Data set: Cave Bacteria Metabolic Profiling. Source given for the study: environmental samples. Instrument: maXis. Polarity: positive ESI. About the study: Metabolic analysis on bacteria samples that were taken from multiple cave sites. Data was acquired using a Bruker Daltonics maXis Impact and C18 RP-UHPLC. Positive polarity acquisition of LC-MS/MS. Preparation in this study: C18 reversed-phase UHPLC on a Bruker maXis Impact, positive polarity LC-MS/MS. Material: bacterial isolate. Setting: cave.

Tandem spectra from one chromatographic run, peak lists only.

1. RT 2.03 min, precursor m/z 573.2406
298.115 = 100 / 299.117 = 13 / 227.104 = 11
199.107 = 9 / 235.093 = 6 / 259.108 = 5
217.082 = 5 / 244.093 = 5 / 197.129 = 5
348.170 = 4

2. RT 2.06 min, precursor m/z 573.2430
298.116 = 100 / 227.102 = 17 / 299.119 = 16
217.083 = 8 / 199.108 = 8 / 228.134 = 7
142.086 = 7 / 148.059 = 6 / 226.114 = 6
244.095 = 5

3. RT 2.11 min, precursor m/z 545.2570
230.113 = 100 / 215.140 = 24 / 203.066 = 20
231.114 = 16 / 213.087 = 15 / 199.108 = 15
227.107 = 11 / 282.108 = 9 / 157.094 = 9
344.182 = 8

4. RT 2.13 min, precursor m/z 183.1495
97.969 = 100 / 113.963 = 44 / 116.971 = 31
118.945 = 28 / 100.931 = 24 / 84.960 = 21
93.059 = 17 / 128.940 = 15 / 146.054 = 14
91.053 = 13

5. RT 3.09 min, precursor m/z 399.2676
229.159 = 100 / 143.121 = 18 / 183.153 = 13
230.162 = 10 / 139.090 = 5 / 215.143 = 5
244.170 = 4 / 211.148 = 3 / 167.086 = 3
116.073 = 2

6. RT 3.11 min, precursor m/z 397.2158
229.160 = 100 / 183.153 = 47 / 266.118 = 23
169.064 = 16 / 183.080 = 14 / 141.068 = 10
127.089 = 9 / 143.120 = 9 / 155.085 = 8
351.208 = 8

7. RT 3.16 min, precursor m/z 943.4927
730.376 = 100 / 284.130 = 55 / 397.216 = 50
943.493 = 49 / 496.288 = 31 / 731.379 = 30
610.331 = 21 / 625.331 = 19 / 369.220 = 17
709.401 = 15

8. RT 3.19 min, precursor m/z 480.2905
155.085 = 100 / 183.153 = 88 / 337.230 = 47
127.089 = 36 / 252.139 = 35 / 365.225 = 27
211.149 = 23 / 240.175 = 19 / 110.074 = 15
268.170 = 13

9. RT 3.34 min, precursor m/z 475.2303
229.159 = 100 / 171.079 = 31 / 219.083 = 17
230.161 = 10 / 183.152 = 9 / 263.143 = 3
159.062 = 3 / 154.054 = 3 / 153.069 = 3
129.105 = 3

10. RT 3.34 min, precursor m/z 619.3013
341.188 = 100 / 244.134 = 75 / 342.190 = 22
251.125 = 16 / 229.158 = 15 / 245.134 = 15
230.117 = 14 / 147.079 = 13 / 243.139 = 10
279.120 = 9

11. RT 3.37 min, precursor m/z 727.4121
514.297 = 100 / 284.130 = 82 / 397.216 = 43
515.300 = 30 / 369.220 = 20 / 186.128 = 17
155.085 = 17 / 285.132 = 13 / 214.122 = 9
415.225 = 9

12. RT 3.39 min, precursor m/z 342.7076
215.144 = 100 / 243.139 = 80 / 86.099 = 39
213.091 = 24 / 183.154 = 20 / 102.057 = 17
230.118 = 13 / 197.132 = 11 / 216.147 = 11
110.074 = 9

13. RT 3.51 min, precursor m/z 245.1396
154.081 = 100 / 120.087 = 79 / 98.064 = 22
153.073 = 19 / 172.120 = 19 / 103.059 = 15
245.138 = 11 / 121.090 = 9 / 155.084 = 8
137.076 = 5

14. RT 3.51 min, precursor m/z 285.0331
108.049 = 100 / 92.054 = 52 / 156.018 = 45
109.052 = 9 / 130.023 = 9 / 110.076 = 7
158.012 = 6 / 80.054 = 5 / 223.166 = 4
130.070 = 4

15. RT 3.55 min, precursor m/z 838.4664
838.468 = 100 / 594.339 = 91 / 365.228 = 58
337.232 = 54 / 230.119 = 33 / 595.342 = 26
609.353 = 24 / 183.154 = 13 / 252.141 = 12
245.134 = 12

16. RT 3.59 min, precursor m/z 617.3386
183.152 = 100 / 316.191 = 75 / 155.084 = 57
211.147 = 56 / 217.137 = 40 / 127.089 = 26
284.143 = 21 / 245.136 = 17 / 219.138 = 17
317.193 = 13

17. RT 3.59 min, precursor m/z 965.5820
965.582 = 100 / 751.445 = 31 / 852.497 = 13
211.148 = 12 / 752.448 = 12 / 183.153 = 10
650.396 = 10 / 308.202 = 9 / 733.436 = 7
421.289 = 6

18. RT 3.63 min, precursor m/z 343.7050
214.131 = 100 / 169.110 = 86 / 186.135 = 51
112.088 = 46 / 155.083 = 37 / 217.135 = 35
197.105 = 33 / 229.156 = 31 / 127.088 = 27
311.183 = 23

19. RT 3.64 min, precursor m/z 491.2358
229.156 = 100 / 217.135 = 49 / 376.171 = 41
136.077 = 39 / 245.130 = 35 / 104.054 = 34
120.082 = 34 / 263.140 = 29 / 201.108 = 21
116.071 = 21

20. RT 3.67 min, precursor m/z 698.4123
326.210 = 100 / 229.156 = 50 / 226.121 = 40
337.225 = 35 / 327.213 = 29 / 698.406 = 24
454.270 = 23 / 365.222 = 22 / 468.250 = 21
230.117 = 20

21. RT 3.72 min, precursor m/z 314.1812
217.136 = 100 / 245.130 = 52 / 120.081 = 45
218.141 = 19 / 155.082 = 17 / 127.089 = 12
246.134 = 11 / 302.148 = 8 / 229.156 = 7
129.103 = 7

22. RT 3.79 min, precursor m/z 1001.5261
1001.525 = 100 / 594.334 = 30 / 229.158 = 25
365.225 = 15 / 337.230 = 13 / 230.117 = 13
530.305 = 12 / 772.413 = 12 / 595.333 = 9
773.419 = 7

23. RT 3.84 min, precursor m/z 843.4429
843.444 = 100 / 498.282 = 9 / 229.160 = 8
257.135 = 7 / 603.363 = 6 / 344.192 = 5
744.370 = 5 / 447.234 = 4 / 499.284 = 4
370.224 = 4

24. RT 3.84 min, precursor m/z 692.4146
215.144 = 100 / 272.168 = 46 / 155.086 = 36
393.257 = 29 / 478.274 = 27 / 421.252 = 25
229.161 = 24 / 244.135 = 24 / 280.172 = 23
251.157 = 23

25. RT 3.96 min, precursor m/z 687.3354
229.156 = 100 / 217.083 = 27 / 212.104 = 20
534.221 = 16 / 167.082 = 14 / 230.158 = 12
440.250 = 10 / 183.150 = 10 / 288.119 = 10
185.093 = 9

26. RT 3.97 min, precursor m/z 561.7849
136.076 = 100 / 235.144 = 48 / 217.135 = 48
245.127 = 19 / 230.114 = 15 / 263.141 = 14
155.084 = 14 / 229.154 = 13 / 183.149 = 12
430.718 = 12

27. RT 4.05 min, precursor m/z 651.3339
229.155 = 100 / 212.103 = 48 / 440.249 = 20
230.158 = 12 / 309.145 = 11 / 184.107 = 11
244.129 = 9 / 195.078 = 9 / 167.082 = 8
183.147 = 7

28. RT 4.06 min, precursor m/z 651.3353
229.155 = 100 / 212.103 = 43 / 244.128 = 26
440.249 = 18 / 309.146 = 17 / 230.157 = 15
245.128 = 12 / 184.107 = 12 / 167.082 = 11
230.112 = 10

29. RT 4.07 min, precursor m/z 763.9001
244.129 = 100 / 147.077 = 20 / 245.130 = 18
326.205 = 16 / 337.223 = 14 / 365.219 = 12
656.323 = 12 / 217.134 = 11 / 229.154 = 8
263.139 = 8

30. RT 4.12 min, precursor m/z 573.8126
474.744 = 100 / 171.150 = 75 / 475.245 = 47
426.218 = 39 / 199.145 = 23 / 217.133 = 18
426.717 = 17 / 475.745 = 17 / 425.210 = 14
245.126 = 13

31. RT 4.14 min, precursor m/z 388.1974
205.131 = 100 / 318.112 = 37 / 297.143 = 37
368.672 = 31 / 171.149 = 29 / 178.121 = 28
300.100 = 28 / 361.658 = 24 / 120.082 = 24
217.130 = 21

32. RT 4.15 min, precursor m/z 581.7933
532.258 = 100 / 245.130 = 78 / 581.791 = 75
229.151 = 70 / 532.762 = 68 / 201.140 = 64
263.141 = 60 / 171.147 = 58 / 195.113 = 52
244.125 = 49

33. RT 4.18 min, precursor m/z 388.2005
205.132 = 100 / 178.120 = 18 / 110.074 = 18
136.075 = 14 / 206.137 = 14 / 213.156 = 13
172.156 = 13 / 320.152 = 12 / 143.119 = 12
360.160 = 12

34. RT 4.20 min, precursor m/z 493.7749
116.072 = 100 / 155.083 = 82 / 217.135 = 73
136.076 = 70 / 183.150 = 66 / 235.147 = 49
245.130 = 47 / 337.225 = 47 / 399.205 = 35
365.220 = 31

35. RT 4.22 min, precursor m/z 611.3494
245.115 = 100 / 197.129 = 36 / 296.197 = 29
169.134 = 24 / 342.182 = 19 / 583.324 = 16
455.265 = 14 / 395.266 = 14 / 246.117 = 11
120.081 = 10

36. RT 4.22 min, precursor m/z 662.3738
245.114 = 100 / 583.324 = 18 / 397.244 = 18
298.178 = 17 / 496.312 = 16 / 342.180 = 15
455.265 = 15 / 244.129 = 13 / 246.118 = 11
120.081 = 9

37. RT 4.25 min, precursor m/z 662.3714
245.114 = 100 / 244.129 = 73 / 341.181 = 30
229.157 = 29 / 230.113 = 25 / 583.322 = 22
455.267 = 19 / 342.185 = 18 / 195.112 = 18
217.130 = 18

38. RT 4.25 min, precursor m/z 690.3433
428.214 = 100 / 195.114 = 58 / 331.163 = 57
229.156 = 56 / 226.119 = 55 / 323.170 = 48
120.081 = 44 / 296.161 = 41 / 244.128 = 40
269.108 = 39

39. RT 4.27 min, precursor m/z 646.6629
428.212 = 100 / 120.081 = 57 / 331.161 = 56
363.179 = 54 / 226.119 = 54 / 195.114 = 38
278.150 = 38 / 110.071 = 37 / 235.119 = 36
266.126 = 35

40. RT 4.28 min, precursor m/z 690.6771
428.214 = 100 / 226.120 = 48 / 195.113 = 45
331.160 = 42 / 120.081 = 37 / 314.133 = 35
397.163 = 35 / 244.129 = 35 / 323.170 = 33
296.159 = 29

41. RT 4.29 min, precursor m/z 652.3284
120.082 = 100 / 428.212 = 95 / 363.179 = 91
244.129 = 81 / 323.172 = 70 / 195.111 = 69
183.150 = 66 / 235.120 = 66 / 110.073 = 61
245.128 = 60

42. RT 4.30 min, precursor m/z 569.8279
455.264 = 100 / 342.180 = 93 / 199.109 = 78
120.082 = 73 / 245.122 = 68 / 171.150 = 63
229.155 = 63 / 217.133 = 61 / 358.194 = 56
227.105 = 45

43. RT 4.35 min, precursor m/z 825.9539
344.179 = 100 / 583.320 = 46 / 227.101 = 45
725.416 = 38 / 230.114 = 34 / 296.195 = 29
199.107 = 29 / 197.128 = 24 / 331.159 = 24
707.403 = 24

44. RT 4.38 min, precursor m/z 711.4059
344.182 = 100 / 227.103 = 57 / 199.108 = 56
397.246 = 40 / 583.325 = 38 / 298.175 = 33
496.315 = 32 / 229.117 = 25 / 345.183 = 20
342.182 = 17

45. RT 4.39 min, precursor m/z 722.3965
298.175 = 100 / 229.154 = 89 / 171.115 = 83
199.108 = 77 / 369.245 = 74 / 227.104 = 73
397.244 = 68 / 230.115 = 64 / 197.128 = 63
344.179 = 54

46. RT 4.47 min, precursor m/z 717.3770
245.111 = 100 / 583.315 = 41 / 508.270 = 36
169.130 = 35 / 409.200 = 33 / 455.257 = 26
200.136 = 24 / 342.174 = 20 / 229.153 = 20
381.207 = 19

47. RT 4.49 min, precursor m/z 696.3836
245.111 = 100 / 200.138 = 58 / 583.315 = 29
455.260 = 22 / 342.178 = 20 / 120.080 = 15
638.338 = 14 / 584.320 = 14 / 472.286 = 14
428.208 = 14

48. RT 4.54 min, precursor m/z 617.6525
244.129 = 100 / 341.182 = 85 / 363.179 = 40
266.125 = 39 / 296.160 = 35 / 120.081 = 29
342.183 = 26 / 278.151 = 24 / 210.010 = 23
183.149 = 22

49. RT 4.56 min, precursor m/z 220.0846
146.060 = 100 / 128.049 = 53 / 147.065 = 17
129.052 = 6 / 93.057 = 6 / 118.065 = 6
165.142 = 6 / 136.087 = 5 / 101.059 = 5
117.053 = 5

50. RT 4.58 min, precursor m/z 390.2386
188.143 = 100 / 132.081 = 64 / 277.153 = 41
120.080 = 26 / 172.074 = 23 / 245.164 = 17
231.154 = 17 / 149.018 = 13 / 91.054 = 13
110.072 = 13

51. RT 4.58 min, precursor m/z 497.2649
146.060 = 100 / 220.084 = 27 / 147.063 = 17
110.072 = 9 / 221.086 = 6 / 128.050 = 4
229.154 = 3 / 129.103 = 2 / 267.124 = 2
181.100 = 2

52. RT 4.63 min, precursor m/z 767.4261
409.211 = 100 / 227.103 = 77 / 583.325 = 73
508.281 = 72 / 344.182 = 61 / 169.133 = 61
310.143 = 56 / 381.217 = 55 / 292.129 = 47
509.286 = 39

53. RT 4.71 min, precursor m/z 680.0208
327.145 = 100 / 120.082 = 85 / 363.178 = 72
323.173 = 63 / 183.149 = 56 / 226.118 = 51
212.141 = 50 / 567.790 = 49 / 278.153 = 49
527.285 = 47

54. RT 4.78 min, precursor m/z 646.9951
428.213 = 100 / 331.159 = 66 / 266.124 = 51
120.081 = 51 / 363.177 = 50 / 235.119 = 49
323.172 = 45 / 226.119 = 35 / 296.159 = 34
278.149 = 30

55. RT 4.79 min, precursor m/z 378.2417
172.075 = 100 / 238.122 = 24 / 173.079 = 23
208.107 = 21 / 129.106 = 18 / 136.076 = 15
226.120 = 14 / 212.110 = 14 / 186.101 = 13
84.085 = 13

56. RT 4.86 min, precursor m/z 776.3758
776.375 = 100 / 774.389 = 8 / 326.210 = 6
364.208 = 6 / 183.150 = 5 / 229.152 = 4
321.046 = 3 / 423.224 = 3 / 361.042 = 3
244.136 = 3

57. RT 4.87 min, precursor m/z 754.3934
754.392 = 100 / 120.082 = 23 / 512.256 = 19
229.158 = 18 / 594.280 = 17 / 397.174 = 16
365.136 = 14 / 344.180 = 13 / 395.163 = 13
446.169 = 13

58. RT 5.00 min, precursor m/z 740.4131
740.410 = 100 / 738.419 = 12 / 722.395 = 8
540.289 = 7 / 229.157 = 6 / 441.210 = 6
597.180 = 6 / 622.294 = 5 / 723.394 = 5
183.156 = 5

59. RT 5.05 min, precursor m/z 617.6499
244.130 = 100 / 341.182 = 81 / 120.082 = 42
235.120 = 39 / 147.077 = 39 / 363.174 = 35
266.123 = 33 / 278.147 = 31 / 110.072 = 28
296.160 = 20

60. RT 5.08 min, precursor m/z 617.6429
341.178 = 100 / 244.126 = 77 / 120.078 = 45
278.148 = 26 / 363.172 = 25 / 266.121 = 20
155.092 = 19 / 342.181 = 19 / 249.094 = 19
395.225 = 19

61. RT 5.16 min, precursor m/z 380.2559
172.076 = 100 / 217.104 = 15 / 173.081 = 15
380.259 = 15 / 212.119 = 14 / 282.132 = 14
331.214 = 14 / 313.197 = 13 / 105.068 = 13
378.241 = 13

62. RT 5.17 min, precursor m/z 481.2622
481.261 = 100 / 172.097 = 40 / 277.179 = 22
278.177 = 18 / 188.068 = 18 / 234.193 = 16
129.100 = 15 / 250.175 = 15 / 223.149 = 14
201.164 = 14

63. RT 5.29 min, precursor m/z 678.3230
325.129 = 100 / 353.124 = 99 / 183.149 = 74
211.144 = 69 / 258.050 = 66 / 326.206 = 32
326.136 = 32 / 450.177 = 30 / 354.128 = 26
184.153 = 25

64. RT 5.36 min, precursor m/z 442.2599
172.076 = 100 / 173.081 = 24 / 440.243 = 23
188.072 = 14 / 176.071 = 13 / 146.058 = 12
187.109 = 9 / 160.075 = 9 / 286.128 = 7
392.216 = 7

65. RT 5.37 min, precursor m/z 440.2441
172.077 = 100 / 440.246 = 27 / 173.079 = 13
160.078 = 8 / 280.147 = 5 / 437.238 = 4
176.075 = 4 / 174.078 = 4 / 438.238 = 4
203.184 = 3

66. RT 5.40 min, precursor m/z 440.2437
172.078 = 100 / 233.191 = 45 / 440.245 = 26
234.192 = 16 / 438.236 = 16 / 437.237 = 16
173.078 = 14 / 212.107 = 13 / 280.149 = 12
255.176 = 12

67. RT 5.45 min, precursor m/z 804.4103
804.405 = 100 / 802.405 = 10 / 445.173 = 7
463.188 = 5 / 467.519 = 5 / 323.069 = 4
350.184 = 4 / 235.118 = 4 / 569.435 = 4
588.167 = 3

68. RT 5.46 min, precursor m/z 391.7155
172.076 = 100 / 161.129 = 25 / 201.126 = 25
149.027 = 23 / 173.083 = 21 / 255.084 = 18
253.093 = 17 / 167.046 = 17 / 235.170 = 17
254.116 = 17

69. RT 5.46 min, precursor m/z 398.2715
172.078 = 100 / 173.079 = 25 / 382.282 = 13
326.215 = 13 / 205.134 = 12 / 380.260 = 12
144.083 = 7 / 129.102 = 7 / 98.895 = 6
215.090 = 6

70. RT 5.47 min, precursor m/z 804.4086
804.407 = 100 / 802.403 = 7 / 138.091 = 6
802.429 = 6 / 403.129 = 6 / 364.209 = 6
87.050 = 6 / 120.085 = 5 / 390.136 = 5
769.407 = 5

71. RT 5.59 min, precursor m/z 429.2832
429.284 = 100 / 387.235 = 14 / 133.065 = 8
202.088 = 6 / 388.234 = 6 / 192.070 = 5
116.069 = 4 / 237.106 = 4 / 130.064 = 3
244.012 = 3

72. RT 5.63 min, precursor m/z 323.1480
323.148 = 100 / 251.127 = 36 / 106.002 = 13
278.021 = 12 / 197.130 = 11 / 254.034 = 11
97.067 = 10 / 145.097 = 10 / 195.006 = 10
260.010 = 10

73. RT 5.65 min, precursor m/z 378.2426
172.076 = 100 / 173.079 = 19 / 136.078 = 13
196.082 = 9 / 160.074 = 9 / 339.217 = 9
242.123 = 8 / 278.126 = 8 / 211.099 = 7
119.088 = 7

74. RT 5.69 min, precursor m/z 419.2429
419.241 = 100 / 171.049 = 13 / 372.148 = 12
99.049 = 11 / 158.085 = 10 / 117.978 = 10
305.062 = 10 / 209.129 = 10 / 306.162 = 10
176.151 = 10

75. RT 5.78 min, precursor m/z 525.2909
525.291 = 100 / 249.125 = 14 / 523.278 = 12
242.209 = 11 / 102.099 = 10 / 432.220 = 8
105.067 = 8 / 130.073 = 8 / 262.129 = 8
120.080 = 8

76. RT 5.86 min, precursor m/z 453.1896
453.191 = 100 / 132.045 = 31 / 161.095 = 29
158.081 = 20 / 276.104 = 19 / 133.066 = 17
176.082 = 14 / 130.065 = 14 / 162.098 = 13
109.993 = 13

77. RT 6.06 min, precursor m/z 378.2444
172.077 = 100 / 188.070 = 48 / 238.125 = 17
210.096 = 16 / 173.081 = 15 / 362.247 = 14
134.061 = 12 / 146.060 = 11 / 378.248 = 10
242.120 = 10

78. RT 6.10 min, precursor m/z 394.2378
188.072 = 100 / 176.072 = 21 / 172.078 = 15
134.060 = 11 / 189.076 = 10 / 242.117 = 10
378.244 = 9 / 160.079 = 9 / 254.116 = 8
146.060 = 6

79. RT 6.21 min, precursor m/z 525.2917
525.290 = 100 / 149.072 = 14 / 309.153 = 13
337.111 = 13 / 210.001 = 10 / 378.032 = 10
266.138 = 9 / 372.153 = 9 / 278.116 = 9
154.917 = 8

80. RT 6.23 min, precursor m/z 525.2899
525.285 = 100 / 159.091 = 10 / 331.181 = 10
337.106 = 10 / 505.328 = 9 / 184.030 = 8
240.069 = 8 / 237.752 = 8 / 274.116 = 8
173.096 = 7

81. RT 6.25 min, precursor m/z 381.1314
172.077 = 100 / 364.263 = 38 / 365.267 = 13
381.131 = 12 / 173.080 = 11 / 186.093 = 5
212.108 = 3 / 211.098 = 3 / 184.076 = 2
187.095 = 2

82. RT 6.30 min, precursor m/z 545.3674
545.367 = 100 / 503.319 = 6 / 353.170 = 4
335.149 = 4 / 320.175 = 3 / 265.182 = 3
301.170 = 3 / 317.147 = 3 / 291.096 = 2
113.128 = 2

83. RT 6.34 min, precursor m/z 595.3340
335.153 = 100 / 353.165 = 77 / 317.143 = 44
336.155 = 29 / 595.335 = 26 / 354.170 = 22
539.268 = 14 / 318.149 = 10 / 540.269 = 6
337.154 = 6

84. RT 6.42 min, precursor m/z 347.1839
347.185 = 100 / 291.126 = 10 / 192.152 = 8
263.131 = 7 / 105.071 = 7 / 345.202 = 7
234.201 = 7 / 265.088 = 6 / 175.147 = 6
319.063 = 6

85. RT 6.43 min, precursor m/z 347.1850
347.185 = 100 / 291.121 = 16 / 151.145 = 10
111.084 = 10 / 129.102 = 10 / 288.174 = 10
98.000 = 10 / 227.188 = 10 / 289.113 = 9
102.059 = 9

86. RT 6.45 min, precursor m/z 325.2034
209.119 = 100 / 191.105 = 36 / 192.108 = 25
153.054 = 24 / 237.113 = 23 / 210.122 = 22
181.124 = 22 / 163.114 = 21 / 111.045 = 19
145.107 = 19

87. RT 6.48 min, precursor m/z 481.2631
481.263 = 100 / 140.072 = 13 / 253.100 = 10
357.183 = 9 / 80.869 = 8 / 225.062 = 8
347.260 = 8 / 382.953 = 8 / 266.155 = 7
479.203 = 7

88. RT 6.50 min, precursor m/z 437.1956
197.045 = 100 / 292.170 = 75 / 134.061 = 62
240.082 = 61 / 158.092 = 54 / 295.092 = 53
130.094 = 50 / 362.208 = 50 / 435.230 = 48
117.071 = 44

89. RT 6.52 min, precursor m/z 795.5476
795.549 = 100 / 437.193 = 11 / 201.135 = 7
157.102 = 7 / 539.223 = 7 / 456.215 = 6
123.093 = 6 / 618.792 = 6 / 685.462 = 6
147.118 = 6

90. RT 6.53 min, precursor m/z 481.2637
481.267 = 100 / 130.093 = 13 / 254.100 = 8
261.132 = 7 / 119.077 = 7 / 148.081 = 6
361.989 = 6 / 212.082 = 6 / 227.080 = 6
295.126 = 6

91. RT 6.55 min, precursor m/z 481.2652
481.262 = 100 / 172.097 = 13 / 179.108 = 8
224.068 = 8 / 173.138 = 7 / 254.109 = 7
209.160 = 7 / 286.166 = 7 / 236.177 = 6
279.045 = 6

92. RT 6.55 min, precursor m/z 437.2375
437.236 = 100 / 130.091 = 22 / 158.091 = 16
295.188 = 15 / 116.071 = 12 / 205.133 = 11
175.122 = 10 / 319.177 = 10 / 117.077 = 10
131.047 = 10

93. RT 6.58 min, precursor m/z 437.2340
437.235 = 100 / 197.049 = 26 / 212.089 = 19
379.211 = 17 / 435.219 = 16 / 304.135 = 16
244.116 = 15 / 49.977 = 13 / 116.075 = 13
87.048 = 12

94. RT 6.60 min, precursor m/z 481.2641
481.266 = 100 / 172.097 = 13 / 479.218 = 12
254.099 = 11 / 263.196 = 11 / 479.283 = 11
247.106 = 10 / 129.102 = 9 / 162.961 = 9
191.987 = 9

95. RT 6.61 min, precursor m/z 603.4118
603.412 = 100 / 129.104 = 4 / 561.375 = 4
480.690 = 4 / 217.092 = 3 / 309.867 = 3
315.184 = 3 / 340.111 = 3 / 353.237 = 3
375.099 = 3

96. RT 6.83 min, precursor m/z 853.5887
853.589 = 100 / 486.951 = 13 / 287.206 = 11
116.073 = 10 / 122.105 = 10 / 235.156 = 10
182.110 = 10 / 494.900 = 9 / 158.964 = 9
666.516 = 9

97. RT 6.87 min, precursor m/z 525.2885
525.290 = 100 / 315.195 = 19 / 313.182 = 15
145.070 = 15 / 102.057 = 12 / 320.165 = 12
312.068 = 11 / 202.041 = 11 / 316.148 = 10
474.269 = 10

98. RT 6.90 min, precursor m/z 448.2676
448.265 = 100 / 276.120 = 53 / 336.145 = 48
388.245 = 41 / 323.223 = 19 / 100.074 = 15
107.053 = 15 / 277.122 = 15 / 364.090 = 14
147.122 = 13

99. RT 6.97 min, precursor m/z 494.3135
322.165 = 100 / 494.315 = 66 / 276.162 = 64
258.153 = 39 / 189.129 = 32 / 190.141 = 31
304.159 = 30 / 277.162 = 28 / 176.116 = 28
240.089 = 26

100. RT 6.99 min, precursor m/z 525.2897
525.292 = 100 / 172.097 = 15 / 365.137 = 13
394.001 = 13 / 395.040 = 12 / 523.260 = 11
523.298 = 11 / 296.162 = 10 / 442.316 = 10
262.226 = 10

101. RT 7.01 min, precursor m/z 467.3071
467.309 = 100 / 465.187 = 21 / 245.070 = 17
232.111 = 13 / 107.084 = 13 / 250.156 = 12
219.106 = 12 / 223.150 = 12 / 345.208 = 12
110.071 = 12

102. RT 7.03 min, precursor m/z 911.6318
911.638 = 100 / 331.096 = 4 / 651.125 = 4
236.074 = 4 / 828.749 = 3 / 603.995 = 3
437.170 = 3 / 301.237 = 3 / 119.084 = 3
283.909 = 3

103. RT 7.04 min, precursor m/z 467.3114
467.311 = 100 / 172.098 = 10 / 173.104 = 10
221.126 = 7 / 183.110 = 7 / 314.141 = 7
211.077 = 7 / 105.008 = 7 / 162.999 = 6
123.120 = 6

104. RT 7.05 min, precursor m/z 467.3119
467.311 = 100 / 240.093 = 13 / 465.216 = 12
172.099 = 12 / 87.050 = 10 / 311.097 = 10
177.889 = 10 / 319.348 = 10 / 256.102 = 9
292.231 = 9

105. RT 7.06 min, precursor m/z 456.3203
389.254 = 100 / 447.297 = 55 / 429.283 = 43
390.255 = 42 / 117.095 = 38 / 87.046 = 32
205.086 = 31 / 456.317 = 31 / 115.075 = 30
109.070 = 29

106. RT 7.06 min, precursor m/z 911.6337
911.636 = 100 / 340.170 = 3 / 573.957 = 3
520.828 = 3 / 183.116 = 3 / 557.296 = 3
660.726 = 3 / 738.842 = 3 / 864.293 = 3
203.120 = 3

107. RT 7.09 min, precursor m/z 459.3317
459.330 = 100 / 247.105 = 14 / 172.095 = 14
389.246 = 12 / 447.293 = 12 / 130.069 = 11
110.075 = 11 / 173.101 = 11 / 362.251 = 11
373.252 = 11

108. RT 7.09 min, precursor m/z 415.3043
415.306 = 100 / 192.065 = 11 / 175.063 = 10
119.085 = 6 / 133.067 = 6 / 231.902 = 6
101.058 = 6 / 349.197 = 6 / 177.116 = 5
198.069 = 5

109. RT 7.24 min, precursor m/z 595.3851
595.386 = 100 / 319.229 = 12 / 469.241 = 6
525.283 = 6 / 301.135 = 5 / 319.168 = 5
317.210 = 4 / 345.249 = 4 / 491.878 = 4
249.160 = 4

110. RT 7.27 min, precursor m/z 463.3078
463.307 = 100 / 337.163 = 12 / 355.071 = 7
215.091 = 6 / 377.205 = 6 / 377.076 = 5
139.093 = 5 / 95.088 = 4 / 145.105 = 4
294.134 = 4

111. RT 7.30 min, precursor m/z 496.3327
496.334 = 100 / 172.100 = 11 / 322.165 = 9
434.294 = 6 / 301.144 = 6 / 186.114 = 6
323.166 = 5 / 48.937 = 5 / 208.785 = 5
357.218 = 5

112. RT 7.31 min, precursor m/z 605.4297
605.430 = 100 / 327.234 = 27 / 387.273 = 14
328.230 = 13 / 301.150 = 11 / 375.255 = 10
325.222 = 10 / 297.081 = 9 / 130.089 = 9
520.720 = 9

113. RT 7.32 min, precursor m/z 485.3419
389.255 = 100 / 313.199 = 63 / 447.297 = 58
331.214 = 50 / 172.097 = 26 / 273.167 = 24
254.099 = 23 / 97.067 = 23 / 87.048 = 22
482.267 = 21

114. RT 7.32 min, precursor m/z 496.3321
496.333 = 100 / 447.304 = 5 / 389.256 = 5
172.096 = 4 / 255.110 = 4 / 371.253 = 4
95.896 = 3 / 322.168 = 3 / 470.172 = 3
278.061 = 3

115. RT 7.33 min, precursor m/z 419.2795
419.282 = 100 / 385.229 = 15 / 154.945 = 15
363.154 = 13 / 293.141 = 12 / 95.086 = 11
87.048 = 10 / 90.976 = 9 / 193.078 = 9
309.186 = 9

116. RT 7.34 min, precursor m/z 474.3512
474.352 = 100 / 87.043 = 25 / 236.168 = 24
157.122 = 22 / 364.179 = 21 / 190.161 = 20
249.101 = 20 / 187.122 = 18 / 304.155 = 18
159.107 = 18

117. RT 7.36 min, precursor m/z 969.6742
969.677 = 100 / 731.017 = 6 / 594.259 = 6
926.084 = 5 / 656.319 = 5 / 689.331 = 5
941.366 = 5 / 371.013 = 5 / 415.120 = 5
249.123 = 5

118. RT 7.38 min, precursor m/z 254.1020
173.134 = 100 / 131.086 = 99 / 172.099 = 70
143.088 = 64 / 185.134 = 56 / 174.101 = 38
132.090 = 25 / 129.069 = 23 / 128.065 = 22
159.121 = 22
